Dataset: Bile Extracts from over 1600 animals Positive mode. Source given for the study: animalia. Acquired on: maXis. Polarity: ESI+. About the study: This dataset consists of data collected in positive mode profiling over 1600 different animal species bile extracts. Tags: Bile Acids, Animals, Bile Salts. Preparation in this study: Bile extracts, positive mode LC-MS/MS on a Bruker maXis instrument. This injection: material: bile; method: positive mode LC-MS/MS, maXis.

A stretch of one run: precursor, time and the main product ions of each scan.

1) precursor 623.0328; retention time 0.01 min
strong (>30%): 477.9893 540.0058 558.0183 623.0320
medium (5-30%): 331.9546 393.9700 413.9755 415.9726 455.9858 475.9932

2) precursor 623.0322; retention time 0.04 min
strong (>30%): 477.9883 540.0045 558.0174 623.0308
medium (5-30%): 351.9611 393.9694 413.9770 415.9727 455.9890 475.9957

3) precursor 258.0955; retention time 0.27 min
strong (>30%): 99.1003 151.0910 195.1194 258.0977
medium (5-30%): 123.1031 125.1140 139.0903 144.1060 197.1277 256.2001

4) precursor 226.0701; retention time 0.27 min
strong (>30%): 142.0901
medium (5-30%): 114.0605 135.0952 136.1023 149.1126 165.1049 170.0860 179.1218 181.1373 209.1302

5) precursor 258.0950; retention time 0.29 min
strong (>30%): 258.0968
medium (5-30%): 123.0943 125.1148 130.0918 132.1058 139.0898 141.1090 144.1048 151.0911 225.1253

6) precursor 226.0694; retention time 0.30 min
strong (>30%): 142.0897
medium (5-30%): 114.0606 124.0794 135.0964 149.1098 181.1387 191.1199 209.1313
weak (<5%): 114.0959 170.0853

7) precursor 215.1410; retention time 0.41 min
strong (>30%): 116.0761
medium (5-30%): 125.0785 132.1018 151.0956 154.1282 182.0939 196.0834 200.1289 213.1216 215.1429

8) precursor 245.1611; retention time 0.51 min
strong (>30%): 181.1006
medium (5-30%): 100.0824 116.0775 122.0735 125.0739 127.0532 150.0704 158.0949 175.1197 186.1171

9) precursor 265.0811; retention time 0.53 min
strong (>30%): 120.0860
medium (5-30%): 100.0828 103.0602 121.0888 136.0658 138.0578 144.0710 166.0899
weak (<5%): 150.0826 167.0929

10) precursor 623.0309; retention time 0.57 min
strong (>30%): 477.9905 540.0073 558.0182 623.0338
medium (5-30%): 393.9698 413.9749 415.9737 455.9856 475.9933 541.0052

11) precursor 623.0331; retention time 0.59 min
strong (>30%): 477.9866 540.0051 558.0167 623.0315
medium (5-30%): 393.9694 413.9739 415.9712 455.9872 475.9877 541.0089

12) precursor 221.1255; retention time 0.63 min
strong (>30%): 96.0497 105.0727 122.0597 123.0949 138.0578 144.0673 163.1232 166.0936 177.1438 221.1284

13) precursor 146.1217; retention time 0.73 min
strong (>30%): 104.0549
medium (5-30%): 105.0220 105.0370 118.0412

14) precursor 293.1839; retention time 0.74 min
strong (>30%): 105.0387 293.1882
medium (5-30%): 100.0807 106.0415 120.0887 189.1047 190.0939 190.1252 195.1145 234.1162

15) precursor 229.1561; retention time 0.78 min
strong (>30%): 142.0909 229.1552
medium (5-30%): 116.0763
weak (<5%): 113.1103 114.0607 114.0979 124.0782 143.0928 170.0802 227.1409

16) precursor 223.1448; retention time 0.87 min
strong (>30%): 123.0953 223.1468
medium (5-30%): 103.0633 109.0788 121.0722 123.0644 136.0807 163.0932 165.1079 175.1204

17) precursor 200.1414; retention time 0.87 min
strong (>30%): 100.0813
medium (5-30%): 101.0862 105.0377 107.0951 110.0713 114.0693 128.0424 153.1424 154.1475 173.0719

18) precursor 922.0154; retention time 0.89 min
strong (>30%): 922.0214
medium (5-30%): 244.9850
weak (<5%): 138.0550 205.1046 212.0158 227.0802 229.1605 277.1285 350.1174 789.9294

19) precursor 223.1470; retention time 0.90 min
strong (>30%): 123.0971 223.1470
medium (5-30%): 120.0822 121.0386 121.0730 122.0678 124.1040 136.0813 175.1272 193.0980

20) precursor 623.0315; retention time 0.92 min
strong (>30%): 477.9921 540.0073 623.0317
medium (5-30%): 331.9512 393.9702 415.9724 455.9857 475.9946 541.0076 558.0160

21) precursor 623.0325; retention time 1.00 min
strong (>30%): 477.9883 540.0043 623.0295
medium (5-30%): 331.9557 393.9729 413.9760 455.9877 475.9874 541.0090 558.0142

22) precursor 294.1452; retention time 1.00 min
strong (>30%): 105.0395 164.0958 195.1156
medium (5-30%): 100.0833 106.0361 122.0644 126.0975 188.1094 190.1223 194.0723

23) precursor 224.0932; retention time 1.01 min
strong (>30%): 119.0557 123.0960 136.0795
medium (5-30%): 95.0562 112.0817 123.0478 147.0502 150.1180 151.1287 177.1410

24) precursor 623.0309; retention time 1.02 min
strong (>30%): 477.9901 540.0057 558.0156 623.0316
medium (5-30%): 393.9697 413.9784 415.9739 455.9850 475.9901 541.0108

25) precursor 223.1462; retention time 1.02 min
strong (>30%): 123.0970 136.0794 223.1458
medium (5-30%): 119.0563 123.0500 135.0937 137.0791 147.0475 165.0563 175.1135

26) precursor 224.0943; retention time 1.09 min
strong (>30%): 119.0547 123.0981 136.0783
medium (5-30%): 112.0752 123.0436 137.0813 147.0459 161.1101 165.0543 194.1262

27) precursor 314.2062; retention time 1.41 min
strong (>30%): 215.1414
medium (5-30%): 185.0959 212.1112 216.1429 218.0880 230.0365 231.0717 239.1108 256.1371 312.1477

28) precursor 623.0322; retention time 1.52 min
strong (>30%): 477.9893 540.0072 558.0161 623.0319
medium (5-30%): 393.9691 413.9796 415.9729 455.9848 475.9911 541.0104

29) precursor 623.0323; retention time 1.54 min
strong (>30%): 477.9874 540.0059 558.0165 623.0326
medium (5-30%): 331.9574 393.9703 413.9738 415.9719 455.9874 475.9927

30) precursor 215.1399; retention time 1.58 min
strong (>30%): 144.0857
medium (5-30%): 117.0789 133.0546 146.0669 148.0762 157.0870 197.1055 199.0915 203.0762 213.1705

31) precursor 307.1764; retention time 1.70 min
strong (>30%): 105.0403 220.0997 307.1768
medium (5-30%): 174.0997 175.0948 176.1129 177.1061 185.0940 194.0882 221.0954

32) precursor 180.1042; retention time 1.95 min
strong (>30%): 103.0596 121.0701 154.0877
medium (5-30%): 103.0093 123.0993 125.0980 136.1020 146.0928 148.0859 163.1308

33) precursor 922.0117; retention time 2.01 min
strong (>30%): 922.0157
weak (<5%): 677.9474 732.1919 790.0043

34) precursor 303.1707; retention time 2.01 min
strong (>30%): 257.1624 303.1697
medium (5-30%): 123.0954 124.1064 125.1067 137.0645 156.0920 158.1212 201.0854 228.1687

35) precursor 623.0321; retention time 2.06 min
strong (>30%): 393.9689 477.9897 540.0043 558.0164 623.0324
medium (5-30%): 331.9499 413.9772 415.9723 455.9819 475.9937

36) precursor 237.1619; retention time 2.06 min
strong (>30%): 137.1118 237.1595
medium (5-30%): 119.0549 123.0968 135.0931 136.0813
weak (<5%): 147.0423 165.0457 209.0952 235.1404

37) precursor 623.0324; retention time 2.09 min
strong (>30%): 477.9877 540.0055 558.0167 623.0309
medium (5-30%): 393.9686 413.9730 415.9741 455.9858 475.9959 541.0050

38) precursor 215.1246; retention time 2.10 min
strong (>30%): 141.0754 153.0683 167.1567 168.0876 169.0502 173.0763 174.0823 186.0956 197.1047 213.1596

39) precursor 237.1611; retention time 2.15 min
strong (>30%): 123.0967 137.1109 237.1604
medium (5-30%): 121.0684 124.0808 124.0971 136.0812 138.1094 165.0589 219.1498

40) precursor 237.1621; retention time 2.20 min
strong (>30%): 123.0964 237.1617
medium (5-30%): 123.0529 136.0824 137.1150 165.0569
weak (<5%): 124.0989 163.0874 180.0873 235.1425

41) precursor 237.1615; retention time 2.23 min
strong (>30%): 123.0968 237.1617
medium (5-30%): 119.0535 124.1021 136.0792 165.0565
weak (<5%): 123.0491 137.0843 137.1080 182.0831

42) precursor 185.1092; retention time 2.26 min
strong (>30%): 157.0838 185.1080
medium (5-30%): 104.0564 106.0783 108.0556 115.0864 118.0690 121.0740 126.0523 172.0649

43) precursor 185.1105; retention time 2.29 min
strong (>30%): 157.0801 185.1105
medium (5-30%): 117.0719 118.0715 144.0594 145.0778 158.0821 165.1429
weak (<5%): 119.0739 142.0670

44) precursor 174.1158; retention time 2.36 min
strong (>30%): 130.0685
medium (5-30%): 103.0608 104.0423 117.0556 120.0533 131.0745 132.0955 133.0939 134.1011 167.0336

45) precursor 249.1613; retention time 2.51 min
strong (>30%): 121.0686 129.1071 249.1579
medium (5-30%): 103.0453 112.0786 120.0824 121.0372 122.0725 130.0726 140.1130

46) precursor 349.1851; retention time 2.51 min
strong (>30%): 147.0475
medium (5-30%): 128.1093 130.0700 132.1009 148.0511 156.1082 203.1529 218.1199 262.1090 349.1875

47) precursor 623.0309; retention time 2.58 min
strong (>30%): 477.9893 540.0052 558.0150 623.0324
medium (5-30%): 331.9554 393.9674 413.9787 415.9695 455.9900 475.9934

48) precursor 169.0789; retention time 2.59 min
strong (>30%): 169.0794
medium (5-30%): 115.0595
weak (<5%): 107.0487 116.0638 128.0722 140.0572 142.0706 143.0662 154.0626 160.0761

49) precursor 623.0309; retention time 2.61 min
strong (>30%): 477.9878 540.0046 558.0159 623.0304
medium (5-30%): 331.9537 393.9694 413.9783 455.9860 475.9941 541.0074

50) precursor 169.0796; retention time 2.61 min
strong (>30%): 169.0791
medium (5-30%): 115.0590 142.0674 167.1596
weak (<5%): 107.0580 109.0840 124.1001 137.1098 151.1304 152.1213

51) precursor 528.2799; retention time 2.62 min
strong (>30%): 120.0865 187.1116 203.1046 217.1355 245.1310 284.1634 381.2094
medium (5-30%): 195.1159 285.1594 300.1618

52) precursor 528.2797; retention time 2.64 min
strong (>30%): 187.1109 217.1354 245.1282 284.1593
medium (5-30%): 120.0801 126.0583 195.1180 203.1039 300.1555 381.2113

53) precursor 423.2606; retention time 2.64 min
strong (>30%): 215.1397 229.1534 326.2086
medium (5-30%): 98.0668 137.0706 181.0998 209.0930 229.1039 230.1565 423.2583

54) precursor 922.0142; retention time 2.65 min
strong (>30%): 922.0113
medium (5-30%): 301.0686
weak (<5%): 168.0627 204.0882 215.1471 282.1556 342.9508 418.0412 518.1375 550.2614

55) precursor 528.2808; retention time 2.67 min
strong (>30%): 120.0837 187.1114 217.1360 245.1291 284.1608
medium (5-30%): 126.0601 195.1154 285.1628 294.1093 381.2112

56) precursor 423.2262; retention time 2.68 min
strong (>30%): 211.1465 215.1415
medium (5-30%): 181.0985 183.1525 209.0938 212.1496 216.1437 229.1592 326.2089
weak (<5%): 229.1229

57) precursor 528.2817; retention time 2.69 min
strong (>30%): 120.0860 187.1107 217.1347 245.1281 284.1598
medium (5-30%): 126.0596 195.1158 218.1389 285.1651 381.2136

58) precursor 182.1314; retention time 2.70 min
strong (>30%): 124.0544 139.0778
medium (5-30%): 122.0707 125.0531 126.0738 138.0688 140.0819 148.0260 152.0887 182.1340

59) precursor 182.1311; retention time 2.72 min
strong (>30%): 124.0564 139.0777 182.1331
medium (5-30%): 112.1136 124.0253 125.0621 126.0713 138.1376 140.0826 148.0260

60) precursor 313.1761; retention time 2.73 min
strong (>30%): 199.1111 249.1237 251.1426 267.1329
medium (5-30%): 136.0445 153.0675 167.0839 197.0401 215.1269 311.1996

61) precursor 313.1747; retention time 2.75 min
strong (>30%): 167.0841 203.1502 249.1252 251.1389 267.1377 313.1747
medium (5-30%): 156.1060 199.1099 215.1234 226.1419

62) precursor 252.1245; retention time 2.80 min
strong (>30%): 136.0790 137.1109
medium (5-30%): 119.0534 123.0490 137.0839 147.0481 165.0588 182.0843
weak (<5%): 120.0572 151.1235

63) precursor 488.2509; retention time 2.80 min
strong (>30%): 226.1197 227.1096
medium (5-30%): 120.0858 198.1258 217.1359 245.1296 324.1598 341.1803 355.1773 373.1844

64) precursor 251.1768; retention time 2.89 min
strong (>30%): 137.1115 251.1763
medium (5-30%): 136.0791 149.1143
weak (<5%): 123.0479 135.0940 136.1055 163.1264 165.0562 233.1662

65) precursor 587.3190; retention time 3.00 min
strong (>30%): 215.1407 217.1346 226.1199 245.1291 373.1854
medium (5-30%): 120.0858 181.1019 209.0937 325.1884 587.3197

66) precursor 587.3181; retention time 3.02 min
strong (>30%): 215.1409 217.1359 226.1212 373.1895
medium (5-30%): 120.0854 209.0919 227.1212 245.1292 355.1799 587.3158

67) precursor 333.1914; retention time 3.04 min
strong (>30%): 131.0534
medium (5-30%): 103.0602 132.0580 202.1272 203.1534 246.1128 247.1135 285.1039 300.1358 333.1913

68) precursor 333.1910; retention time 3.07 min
strong (>30%): 131.0541
medium (5-30%): 103.0584 132.0550 158.0977 202.1238 203.1539 246.1154 247.1184 333.1934
weak (<5%): 158.1292

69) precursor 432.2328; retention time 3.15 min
strong (>30%): 126.0587 229.1561
medium (5-30%): 153.1066 183.1494 195.1161 196.1018 230.1589 245.1307 312.1909
weak (<5%): 179.1249

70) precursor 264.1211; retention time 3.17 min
strong (>30%): 121.0686 136.0799 151.1280 182.0497
medium (5-30%): 103.0627 146.0424 147.0512 151.0960 165.0589 188.0694

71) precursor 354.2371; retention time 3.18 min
strong (>30%): 155.1212 167.1572 195.1511 201.1263
medium (5-30%): 98.1035 144.1066 223.1473 238.0968 239.1090 257.1865

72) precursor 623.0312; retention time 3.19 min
strong (>30%): 477.9920 540.0029 558.0155 623.0327
medium (5-30%): 331.9527 393.9688 413.9767 415.9760 455.9864 475.9922

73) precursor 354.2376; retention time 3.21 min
strong (>30%): 167.1581 195.1515 201.1265
medium (5-30%): 98.1041 144.1051 155.1207 223.1468 238.1001 239.1034 257.1880

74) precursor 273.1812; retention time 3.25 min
strong (>30%): 162.0598 212.1694 229.1888
medium (5-30%): 119.0884 128.1107 144.0842 168.0816 210.1328 240.1052 243.1246

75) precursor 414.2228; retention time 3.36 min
strong (>30%): 229.1556
medium (5-30%): 126.0617 144.0880 171.0977 196.0986 197.1308 225.1307 226.1175 412.1691 412.2151

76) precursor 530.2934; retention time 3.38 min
strong (>30%): 229.1550 286.1758 527.3192 528.3228
medium (5-30%): 120.0883 217.1321 230.1601 383.2245 528.2664 530.2915

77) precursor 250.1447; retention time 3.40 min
strong (>30%): 121.0695
medium (5-30%): 103.0613 122.0741 135.0589 135.0955 188.1130 189.1013 203.1196 220.1400 248.1092

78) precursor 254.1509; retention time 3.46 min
strong (>30%): 109.0828
medium (5-30%): 119.0933 138.0630 139.1276 143.0668 153.1450 191.1306 193.1786 227.1358 228.1340

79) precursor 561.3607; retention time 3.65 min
strong (>30%): 561.3649
medium (5-30%): 158.0964 175.1215
weak (<5%): 107.0903 321.1767 351.2329 369.2422 544.3198 545.3332 558.3267

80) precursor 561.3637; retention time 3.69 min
strong (>30%): 159.1192 175.1186 255.1111 561.3614
medium (5-30%): 226.1217 240.1041 438.2574 545.2848 559.2470 559.2986

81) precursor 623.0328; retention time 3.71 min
strong (>30%): 477.9897 540.0041 558.0168 623.0291
medium (5-30%): 393.9700 413.9811 415.9715 455.9885 475.9924 540.9998

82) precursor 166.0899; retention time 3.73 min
strong (>30%): 103.0610 120.0852
medium (5-30%): 103.0352 104.0651 121.0905
weak (<5%): 106.0454 118.0640 119.0826 121.0729 151.0602

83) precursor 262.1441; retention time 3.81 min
strong (>30%): 121.0698
medium (5-30%): 103.0591 122.0712
weak (<5%): 104.0640 105.0729 121.0348 121.1050 122.0570 141.1475 204.0802

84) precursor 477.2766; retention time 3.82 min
strong (>30%): 352.2635 477.2766
medium (5-30%): 126.0263 175.1495 199.1501 217.1617 353.2668 379.2740
weak (<5%): 136.1149 208.0640

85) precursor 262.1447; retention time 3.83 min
strong (>30%): 121.0696
medium (5-30%): 103.0606 122.0720
weak (<5%): 99.0869 107.0932 114.0981 117.0714 121.1082 123.0764 150.0954

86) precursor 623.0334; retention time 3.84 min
strong (>30%): 477.9891 540.0082 620.3065 623.0338
medium (5-30%): 323.1918 393.9688 455.9863 475.9945 558.0176 621.3080

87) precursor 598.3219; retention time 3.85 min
strong (>30%): 187.1098 223.1454 284.1610 381.2134
medium (5-30%): 126.0599 195.1172 195.1535 265.0641 285.1637 382.2136

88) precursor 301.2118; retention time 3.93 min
strong (>30%): 129.0766 156.1419 200.0844 213.2106 214.1273 229.1275 268.1058 284.1836 285.1845 285.2068

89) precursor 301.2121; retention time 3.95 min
strong (>30%): 214.1266 284.1986
medium (5-30%): 171.0829 173.1013 185.1023 192.1057 213.1265 213.2085 229.1251 285.1945

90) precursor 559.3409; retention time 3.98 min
strong (>30%): 425.3507 443.3601 461.3755 462.3736
medium (5-30%): 229.1526 408.3228 426.3579 444.3564 557.3015 559.3398

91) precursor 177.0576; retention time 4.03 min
strong (>30%): 117.0379 134.0401 149.0658
medium (5-30%): 106.0481 118.0405 135.0516 144.0492 145.0358 158.0364 162.0538

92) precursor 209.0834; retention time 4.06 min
strong (>30%): 117.0388 145.0339 149.0653 177.0597
medium (5-30%): 134.0407 135.0482 137.0790 146.0372 150.0655 162.0394

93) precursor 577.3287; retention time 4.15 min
strong (>30%): 577.3296
medium (5-30%): 452.3135 453.3167 454.3259 499.3864 499.4249 560.4431 575.3698
weak (<5%): 199.1521 253.1944

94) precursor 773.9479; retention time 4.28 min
strong (>30%): 462.2657 480.2766
medium (5-30%): 337.2528 338.2488 463.2696 464.2658 481.2774 498.2910 499.2889 516.2992

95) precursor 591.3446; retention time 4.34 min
strong (>30%): 591.3430
medium (5-30%): 466.3296 467.3314 493.3722 511.3867 512.3765 546.4277
weak (<5%): 492.3142 494.3839 513.3806

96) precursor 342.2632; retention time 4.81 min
strong (>30%): 144.1059 157.0509 199.1727 283.1871 342.2595
medium (5-30%): 121.1061 129.0803 181.1598 240.2321 284.1919

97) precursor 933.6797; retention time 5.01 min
strong (>30%): 454.3306 472.3409 490.3507 508.3617 509.3658
medium (5-30%): 337.2520 455.3333 473.3450 491.3552 510.3664

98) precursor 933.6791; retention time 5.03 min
strong (>30%): 454.3282 472.3398 490.3533 508.3610 509.3637
medium (5-30%): 337.2523 455.3341 473.3438 491.3545 530.3356

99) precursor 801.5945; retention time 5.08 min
strong (>30%): 355.2617 356.2905 373.2733
medium (5-30%): 337.2521 339.2671 357.2919 374.2894 414.2996
weak (<5%): 282.2738 391.2500

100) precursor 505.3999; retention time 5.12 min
strong (>30%): 114.0960 131.1217 469.3767
medium (5-30%): 213.1618 321.2542 339.2688 470.3788 487.3890 502.3336 503.3323

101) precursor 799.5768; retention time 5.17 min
strong (>30%): 355.2611 391.2825
medium (5-30%): 337.2521 356.2671 373.2726 374.2775 392.2860 413.2657
weak (<5%): 357.2708 393.2884

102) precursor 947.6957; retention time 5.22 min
strong (>30%): 468.3466 486.3552 504.3674 522.3770 523.3799
medium (5-30%): 428.3150 469.3507 487.3569 505.3735 520.3372

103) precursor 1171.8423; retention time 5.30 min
strong (>30%): 355.2623 373.2718 391.2827
medium (5-30%): 337.2507 356.2653 357.2765 374.2756 375.2824 392.2852 781.5622

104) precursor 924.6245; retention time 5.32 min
strong (>30%): 365.3187 383.3294 401.3400 436.3761 463.2856 481.2966
medium (5-30%): 366.3223 384.3329 437.3774 454.3877

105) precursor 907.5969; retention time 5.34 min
strong (>30%): 309.2565 355.2620 365.3196 373.2722 383.3292 391.2825 463.2866 481.2957
medium (5-30%): 374.2743 464.2898

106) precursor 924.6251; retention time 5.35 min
strong (>30%): 365.3189 383.3295 401.3388 436.3772
medium (5-30%): 366.3214 384.3325 437.3781 454.3873 463.2869 481.2977

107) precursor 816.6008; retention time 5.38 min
strong (>30%): 282.2788
medium (5-30%): 283.2823 300.2884
weak (<5%): 211.2073 252.2709 301.2928

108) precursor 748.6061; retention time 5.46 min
strong (>30%): 282.2785
medium (5-30%): 252.2705 283.2817 300.2903
weak (<5%): 284.2912 301.2165 301.2941 302.3078 434.2870 437.1911

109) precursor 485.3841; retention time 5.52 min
strong (>30%): 112.0923 374.3039
medium (5-30%): 133.1080 145.1068 149.1339 161.1373 375.3064 468.3564 482.3565 483.3682

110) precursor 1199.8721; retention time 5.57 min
strong (>30%): 415.2802
medium (5-30%): 357.2778 416.2838 433.2914 434.2944 807.5763
weak (<5%): 358.2805 417.2869 808.5781

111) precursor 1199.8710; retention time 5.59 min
strong (>30%): 415.2799
medium (5-30%): 357.2785 416.2838 433.2911 434.2953 807.5740
weak (<5%): 358.2812 413.2643 417.2861 808.5818

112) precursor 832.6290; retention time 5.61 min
strong (>30%): 369.2766 387.2871
medium (5-30%): 337.2508 370.2802 388.2912 405.2990 440.3347 445.2912
weak (<5%): 423.3083 441.3368

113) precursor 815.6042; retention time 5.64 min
strong (>30%): 369.2773 387.2874
medium (5-30%): 337.2504 357.2792 370.2811 388.2891
weak (<5%): 213.1662 319.2362 371.2832 419.2733

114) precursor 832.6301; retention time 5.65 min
strong (>30%): 369.2774 387.2878
medium (5-30%): 337.2541 365.2835 370.2801 383.2913 388.2908 405.3013 440.3362 445.2896

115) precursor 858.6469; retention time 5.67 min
strong (>30%): 395.2920 413.3020 466.3502
medium (5-30%): 396.2947 397.3032 414.3056 415.3115 431.3134 467.3517 471.3056

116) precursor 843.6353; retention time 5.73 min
strong (>30%): 397.3082 415.3184
medium (5-30%): 357.2774 398.3126 416.3224
weak (<5%): 358.2813 379.2983 395.2888 399.3161 417.3251

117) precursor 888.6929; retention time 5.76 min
strong (>30%): 367.2979 385.3083 397.3085 415.3188 468.3665
medium (5-30%): 368.3018 386.3121 398.3121 416.3217 469.3685

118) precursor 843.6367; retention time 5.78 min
strong (>30%): 397.3085 415.3188
medium (5-30%): 357.2768 367.2987 385.3074 398.3118 416.3229
weak (<5%): 379.2981 399.3127 417.3285
